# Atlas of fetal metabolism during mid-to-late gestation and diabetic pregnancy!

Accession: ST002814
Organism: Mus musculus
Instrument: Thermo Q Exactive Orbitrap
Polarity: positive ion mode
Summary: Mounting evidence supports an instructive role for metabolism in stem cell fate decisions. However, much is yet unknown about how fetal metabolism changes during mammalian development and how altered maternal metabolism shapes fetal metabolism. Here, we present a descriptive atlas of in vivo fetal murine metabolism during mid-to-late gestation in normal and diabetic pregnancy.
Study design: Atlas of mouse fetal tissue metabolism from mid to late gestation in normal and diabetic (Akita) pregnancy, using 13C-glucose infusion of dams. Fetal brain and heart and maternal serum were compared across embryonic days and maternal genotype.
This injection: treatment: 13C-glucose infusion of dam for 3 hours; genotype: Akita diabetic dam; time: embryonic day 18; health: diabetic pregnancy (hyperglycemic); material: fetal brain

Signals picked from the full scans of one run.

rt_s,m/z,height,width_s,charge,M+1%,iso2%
708,274.056,9.6e3,59,-,-,-
708,273.959,9.4e3,70,-,-,-
708,291.068,8.9e3,87,-,-,-
708,161.117,7.1e3,14,-,-,-
708,161.157,5.9e3,17,-,-,-
708,140.959,5.2e3,24,-,-,-
708,245.149,5.2e3,21,-,-,-
711,137.984,2.7e4,93,-,-,-
711,163.032,1.1e4,77,-,-,-
711,487.212,9.9e3,21,-,-,-
711,222.920,7.9e3,76,-,-,-
711,184.920,7.4e3,66,-,-,-
711,313.983,7.3e3,63,-,-,-
711,122.060,6.0e3,21,-,-,-
711,118.082,5.1e3,21,-,-,-
715,160.108,1.8e4,31,-,-,-
715,202.921,1.6e4,83,-,-,-
715,319.160,1.3e4,28,-,-,-
715,162.907,1.2e4,31,-,-,-
715,432.886,7.6e3,59,-,-,-
715,207.133,7.1e3,28,-,-,-
715,290.034,6.9e3,87,-,-,-
715,418.892,6.0e3,38,-,-,-
715,221.017,6.0e3,66,-,-,-
715,126.053,5.9e3,21,-,-,-
715,244.932,5.5e3,52,-,-,-
715,302.916,5.4e3,14,-,-,-
715,232.117,5.3e3,17,-,-,-
715,171.120,5.1e3,42,-,-,-
718,325.160,7.3e4,28,1,15,-
718,193.094,6.0e4,66,-,-,-
718,212.059,4.6e4,17,-,-,-
718,256.058,2.1e4,87,-,-,-
718,162.929,1.7e4,83,-,-,-
718,347.141,1.6e4,24,-,-,-
718,375.937,1.1e4,90,-,-,-
718,322.909,1.1e4,80,-,-,-
718,405.198,9.4e3,97,-,-,-
718,136.950,7.2e3,66,-,-,-
718,378.900,6.6e3,38,-,-,-
718,370.981,6.2e3,35,-,-,-
722,128.953,6.1e4,90,-,-,-
722,261.120,4.2e4,100,-,-,-
722,209.069,3.5e4,38,-,-,-
722,144.927,2.9e4,90,-,-,-
722,122.006,2.0e4,87,-,-,-
722,120.972,1.7e4,80,-,-,-
722,203.955,1.6e4,87,-,-,-
722,186.944,1.5e4,80,-,-,-
722,396.915,1.0e4,87,-,-,-
722,351.936,8.6e3,63,-,-,-
722,202.068,8.3e3,59,-,-,-
722,184.889,6.1e3,24,-,-,-
722,197.008,4.6e3,24,-,-,-
726,400.887,1.4e4,59,-,-,-
726,297.960,1.3e4,107,-,-,-
726,391.959,1.1e4,97,-,-,-
726,198.001,9.6e3,93,-,-,-
726,274.993,9.0e3,59,-,-,-
726,346.981,8.8e3,77,-,-,-
726,219.983,6.8e3,63,-,-,-
726,215.076,5.4e3,17,-,-,-
729,275.090,9.9e3,83,-,-,-
729,103.123,9.0e3,34,-,-,-
729,250.994,7.5e3,63,-,-,-
732,84.081,3.3e4,17,-,-,-
732,286.201,6.1e3,31,-,-,-
736,315.199,7.1e4,14,-,-,-
736,185.068,6.4e4,14,-,-,-
736,337.181,4.0e4,14,-,-,-
736,267.112,3.8e4,43,-,-,-
736,209.074,3.7e4,14,-,-,-
736,231.069,3.5e4,13,-,-,-
736,289.053,3.3e4,10,-,-,-
736,251.134,3.3e4,46,-,-,-
736,226.086,3.2e4,46,-,-,-
736,267.071,3.1e4,17,-,-,-
736,315.187,2.8e4,26,-,-,-
736,363.045,2.7e4,17,-,-,-
736,266.078,2.6e4,17,-,-,-
736,337.169,1.1e4,33,-,-,-
736,216.066,9.7e3,100,-,-,-
736,421.321,7.3e3,100,-,-,-
736,217.179,7.3e3,127,-,-,-
739,147.117,1.6e5,26,-,-,-
739,84.081,1.2e5,10,-,-,-
739,146.165,8.6e4,566,1,8,21
739,213.094,6.5e4,13,-,-,-
739,512.146,5.9e4,36,-,-,-
739,147.124,5.4e4,33,-,-,-
739,317.218,4.4e4,30,-,-,-
739,212.108,3.8e4,56,-,-,-
739,340.189,3.0e4,30,-,-,-
739,210.108,2.6e4,43,-,-,-
739,306.081,2.1e4,14,-,-,-
739,290.268,2.0e4,424,-,-,-
739,423.182,1.9e4,33,-,-,-
739,331.164,1.9e4,14,-,-,-
739,137.132,8.3e3,97,-,-,-
743,212.129,1.2e5,30,-,-,-
743,212.014,1.1e5,20,-,-,-
743,212.058,7.1e4,10,-,-,-
743,383.217,4.4e4,63,-,-,-
743,204.134,3.4e4,30,-,-,-
743,385.244,2.9e4,26,-,-,-
743,212.078,2.8e4,46,-,-,-
743,658.250,2.7e4,23,-,-,-
743,621.443,2.4e4,27,-,-,-
743,401.247,2.2e4,46,-,-,-
743,382.200,2.1e4,33,-,-,-
743,112.076,1.9e4,33,-,-,-
743,130.103,1.9e4,23,-,-,-
743,238.179,1.3e4,342,-,-,-
743,128.071,1.3e4,73,-,-,-
743,104.043,1.2e4,173,-,-,-
743,173.128,1.2e4,420,-,-,-
743,170.128,1.2e4,27,-,-,-
743,74.024,1.1e4,49,-,-,-
743,101.108,9.7e3,20,-,-,-
743,118.052,8.3e3,58,-,-,-
746,147.064,1.7e5,36,1,13,-
746,276.071,1.3e5,20,1,12,-
746,147.067,9.8e4,20,-,-,-
746,194.044,9.7e4,20,-,-,-
746,286.055,8.9e4,20,-,-,-
746,147.104,7.4e4,26,-,-,-
746,353.118,6.8e4,20,-,-,-
746,258.060,6.6e4,20,-,-,-
746,681.100,6.3e4,20,-,-,-
746,212.055,6.0e4,27,-,-,-
746,147.087,5.7e4,36,-,-,-
746,147.100,5.0e4,23,-,-,-
746,811.230,3.5e4,20,1,43,-
746,935.355,3.1e4,13,-,-,-
746,212.074,2.9e4,33,-,-,-
746,326.089,2.8e4,20,-,-,-
746,80.518,2.3e4,16,-,-,-
746,833.212,2.3e4,20,-,-,-
746,260.171,2.1e4,23,-,-,-
746,981.239,2.1e4,13,-,-,-
746,166.049,1.7e4,16,-,-,-
746,652.233,1.6e4,23,-,-,-
746,262.050,1.6e4,26,-,-,-
746,710.363,1.5e4,26,-,-,-
746,703.081,1.3e4,17,-,-,-
746,636.255,1.3e4,23,-,-,-
746,154.086,1.2e4,20,-,-,-
746,84.044,1.1e4,23,-,-,-
746,162.112,1.1e4,56,-,-,-
746,172.169,7.9e3,76,-,-,-
746,198.123,7.9e3,512,-,-,-
746,447.346,7.9e3,276,-,-,-
746,87.056,6.7e3,37,-,-,-
749,425.139,1.9e5,20,1,20,-
749,147.130,9.7e4,30,-,-,-
749,147.089,8.2e4,33,-,-,-
749,129.102,7.8e4,30,-,-,-
749,492.182,7.1e4,13,1,17,-
749,679.268,6.1e4,17,1,30,-
749,687.109,6.0e4,26,1,29,-
749,986.196,5.4e4,13,1,42,-
749,147.127,4.3e4,20,-,-,-
749,322.092,3.9e4,20,-,-,-
749,533.163,3.8e4,26,-,-,-
749,130.050,3.7e4,30,-,-,-
749,147.139,3.6e4,26,-,-,-
749,147.122,3.5e4,36,-,-,-
749,571.119,3.4e4,20,-,-,-
749,73.903,3.3e4,16,-,-,-
749,492.139,3.2e4,30,-,-,-
749,546.158,2.8e4,20,-,-,-
749,380.191,2.8e4,97,-,-,-
749,212.114,2.4e4,40,-,-,-
749,643.144,2.3e4,13,-,-,-
749,240.050,2.2e4,13,-,-,-
749,207.092,2.2e4,36,-,-,-
749,130.070,1.6e4,26,-,-,-
749,212.120,1.5e4,50,-,-,-
749,513.149,1.4e4,26,-,-,-
749,827.197,1.4e4,13,-,-,-
749,813.209,1.3e4,16,-,-,-
749,283.282,1.2e4,93,-,-,-
749,667.105,9.8e3,13,-,-,-
749,468.243,9.4e3,114,-,-,-
749,218.138,9.3e3,255,-,-,-
749,184.133,7.4e3,37,-,-,-
752,212.177,1.1e5,36,-,-,-
752,212.062,1.1e5,43,-,-,-
752,367.134,9.9e4,23,1,19,-
752,147.097,3.5e4,23,-,-,-
752,401.049,3.2e4,30,-,-,-
752,385.072,3.2e4,33,-,-,-
752,142.086,2.6e4,360,-,-,-
752,212.111,2.3e4,63,-,-,-
752,212.067,1.8e4,49,-,-,-
752,348.071,1.7e4,33,-,-,-
752,216.631,1.5e4,20,-,-,-
752,344.036,1.3e4,26,-,-,-
752,422.035,1.0e4,30,-,-,-
752,104.099,1.0e4,26,-,-,-
752,256.175,1.0e4,100,-,-,-
752,173.117,9.4e3,150,-,-,-
752,118.073,7.3e3,177,-,-,-
756,251.160,1.8e5,26,1,19,-
756,212.086,1.1e5,33,-,-,-
756,177.102,7.6e4,43,-,-,-
756,174.123,6.9e4,19,-,-,-
756,229.154,6.1e4,23,-,-,-
756,147.102,4.6e4,30,-,-,-
756,257.180,4.4e4,23,-,-,-
756,123.594,3.2e4,30,-,-,-
756,506.128,2.9e4,30,-,-,-
756,212.051,2.5e4,53,-,-,-
756,382.014,1.6e4,33,-,-,-
756,225.090,1.6e4,33,-,-,-
756,254.170,1.5e4,17,-,-,-
756,183.101,1.1e4,93,-,-,-
756,262.143,1.1e4,340,-,-,-
756,459.048,1.1e4,16,-,-,-
756,274.175,1.0e4,120,-,-,-
756,171.089,9.7e3,30,-,-,-
756,134.081,9.5e3,104,-,-,-
756,394.188,9.1e3,67,-,-,-
756,118.120,7.9e3,82,-,-,-
759,315.158,1.1e5,40,1,14,-
759,366.040,1.0e5,39,1,15,-
759,212.011,9.1e4,17,-,-,-
759,160.075,6.1e4,39,-,-,-
759,534.128,1.7e4,33,-,-,-
759,246.225,1.7e4,26,-,-,-
759,246.139,1.5e4,17,-,-,-
759,464.017,1.3e4,30,-,-,-
759,442.022,7.8e3,23,-,-,-
759,167.106,7.5e3,335,-,-,-
762,79.022,1.4e5,46,-,-,-
762,388.022,2.7e4,36,-,-,-
762,407.054,1.3e4,33,-,-,-
762,185.117,1.0e4,70,-,-,-
762,369.056,8.9e3,20,-,-,-
762,250.180,8.0e3,176,-,-,-
762,200.128,8.0e3,23,-,-,-
762,213.065,7.9e3,50,-,-,-
762,134.045,6.2e3,324,-,-,-
765,191.076,1.6e5,26,1,6,-
765,257.153,6.4e4,46,-,-,-
765,70.065,1.7e4,19,-,-,-
765,289.053,1.6e4,23,-,-,-
765,243.137,1.6e4,29,-,-,-
765,207.051,1.5e4,23,-,-,-
765,117.066,1.1e4,270,-,-,-
765,225.052,1.0e4,20,-,-,-
765,209.069,9.8e3,23,-,-,-
765,384.220,8.8e3,81,-,-,-
765,118.051,8.7e3,74,-,-,-
765,217.082,8.5e3,338,-,-,-
765,229.199,7.8e3,193,-,-,-
769,212.014,7.5e4,10,-,-,-
769,231.069,2.8e4,26,-,-,-
769,249.067,1.3e4,20,-,-,-
769,157.028,9.2e3,359,-,-,-
769,274.273,8.1e3,81,-,-,-
769,99.056,7.4e3,328,-,-,-
772,175.125,8.0e4,39,-,-,-
772,212.058,5.7e4,36,-,-,-
772,330.072,1.1e4,95,-,-,-
772,95.061,1.1e4,302,-,-,-
772,175.160,1.0e4,33,-,-,-
772,342.169,8.4e3,145,-,-,-
772,142.123,6.0e3,23,-,-,-
775,175.127,1.4e5,36,-,-,-
775,175.109,7.0e4,36,-,-,-
775,175.104,3.7e4,40,-,-,-
775,130.097,2.6e4,30,-,-,-
775,212.139,1.8e4,73,-,-,-
775,179.090,1.5e4,27,-,-,-
775,391.960,1.4e4,82,-,-,-
775,214.180,8.0e3,235,-,-,-
775,280.263,8.0e3,64,-,-,-
775,330.201,6.5e3,284,-,-,-
775,246.243,6.0e3,23,-,-,-
778,386.206,1.6e5,26,1,14,-
778,158.092,1.3e5,33,-,-,-
778,178.129,5.9e4,36,-,-,-
778,219.108,4.2e4,27,-,-,-
778,349.230,2.6e4,16,-,-,-
778,295.077,2.3e4,27,-,-,-
778,254.092,2.0e4,30,-,-,-
778,317.059,1.2e4,27,-,-,-
778,408.188,1.1e4,23,-,-,-
778,235.098,1.1e4,17,-,-,-
778,128.107,7.4e3,336,-,-,-
778,240.170,6.8e3,308,-,-,-
778,150.026,5.6e3,30,-,-,-
782,175.095,1.8e5,30,1,8,-
782,175.111,1.6e5,33,-,-,-
782,175.182,1.1e5,26,-,-,-
782,219.082,1.0e5,27,1,8,-
782,212.012,6.9e4,128,-,-,-
782,175.150,5.9e4,20,-,-,-
782,175.131,3.9e4,36,-,-,-
782,70.065,3.8e4,27,-,-,-
782,238.114,2.8e4,27,-,-,-
782,253.096,2.3e4,33,-,-,-
782,213.074,2.3e4,27,-,-,-
782,237.081,2.1e4,23,-,-,-
782,391.051,1.9e4,23,-,-,-
782,371.212,1.8e4,13,-,-,-
782,179.132,1.4e4,33,-,-,-
782,235.056,1.3e4,23,-,-,-
782,178.986,9.9e3,67,-,-,-
782,166.086,9.9e3,85,-,-,-
782,354.035,9.6e3,78,-,-,-
782,180.904,9.6e3,90,-,-,-
782,217.179,9.5e3,134,-,-,-
782,332.053,8.5e3,85,-,-,-
782,87.079,7.5e3,30,-,-,-
782,122.060,6.8e3,343,-,-,-
782,153.091,5.6e3,135,-,-,-
785,255.097,7.1e4,37,-,-,-
785,123.040,6.9e4,497,1,14,-
785,175.106,4.0e4,30,-,-,-
785,175.083,2.4e4,27,-,-,-
785,212.078,1.5e4,184,-,-,-
785,259.075,1.4e4,27,-,-,-
785,221.017,1.4e4,291,-,-,-
785,202.107,9.5e3,263,-,-,-
785,150.076,9.0e3,72,-,-,-
785,187.096,7.0e3,318,-,-,-
785,151.086,6.4e3,291,-,-,-
785,146.117,6.4e3,308,-,-,-
788,175.179,1.9e5,33,-,-,-
788,212.175,5.7e4,40,-,-,-
788,175.101,4.3e4,33,-,-,-
788,175.134,4.3e4,20,-,-,-
788,165.067,1.5e4,414,-,-,-
788,313.983,1.2e4,215,-,-,-
788,118.100,9.1e3,67,-,-,-
788,314.178,6.7e3,34,-,-,-
788,153.051,5.8e3,23,-,-,-
792,709.790,1.2e4,57,-,-,-
792,164.008,9.7e3,75,-,-,-
795,166.064,1.9e4,417,-,-,-
795,400.886,1.6e4,78,-,-,-
795,621.693,1.5e4,30,-,-,-
795,322.909,1.3e4,156,-,-,-
795,163.033,1.2e4,308,-,-,-
795,318.938,9.2e3,270,-,-,-
795,242.999,8.5e3,117,-,-,-
795,190.957,7.7e3,163,-,-,-
795,140.959,7.4e3,291,-,-,-
795,206.102,7.3e3,318,-,-,-
795,160.108,7.0e3,197,-,-,-
795,402.875,6.8e3,44,-,-,-
795,321.913,6.5e3,146,-,-,-
795,198.007,6.4e3,66,-,-,-
795,187.107,5.8e3,288,-,-,-
795,170.129,5.4e3,17,-,-,-
799,396.913,1.3e4,263,-,-,-
799,125.038,1.0e4,465,-,-,-
799,186.912,8.8e3,128,-,-,-
799,165.070,5.9e3,71,-,-,-
799,216.123,5.8e3,291,-,-,-
802,212.118,1.5e4,59,-,-,-
802,217.950,1.4e4,209,-,-,-
802,244.932,9.3e3,131,-,-,-
802,176.961,9.0e3,159,-,-,-
802,278.902,4.9e3,24,-,-,-
805,451.118,5.8e4,20,1,24,18
805,473.100,2.8e4,17,1,28,-
805,218.984,1.4e4,194,-,-,-
805,158.922,9.4e3,146,-,-,-
805,200.164,8.2e3,362,-,-,-
805,215.076,6.8e3,285,-,-,-
805,112.051,6.6e3,42,-,-,-
805,232.118,5.6e3,140,-,-,-
805,205.118,5.5e3,35,-,-,-
805,268.190,5.4e3,244,-,-,-
805,128.082,5.0e3,109,-,-,-
809,164.067,1.1e5,438,-,-,-
809,142.948,7.0e4,197,-,-,-
809,189.064,1.9e4,14,-,-,-
809,252.163,1.8e4,31,-,-,-
809,212.052,1.6e4,37,-,-,-
809,212.135,1.2e4,34,-,-,-
809,290.034,1.1e4,291,-,-,-
809,198.943,9.8e3,142,-,-,-
809,189.123,8.9e3,45,-,-,-
809,242.907,8.5e3,167,-,-,-
809,242.157,8.1e3,343,-,-,-
809,215.016,7.5e3,170,-,-,-
809,118.073,7.4e3,41,-,-,-
809,188.092,6.9e3,295,-,-,-
809,222.920,6.2e3,233,-,-,-
809,260.010,6.2e3,62,-,-,-
809,178.903,5.4e3,38,-,-,-
812,212.015,3.8e4,34,-,-,-
812,220.925,2.6e4,180,-,-,-
812,189.163,2.3e4,21,-,-,-
812,144.113,1.8e4,28,-,-,-
812,189.125,1.6e4,28,-,-,-
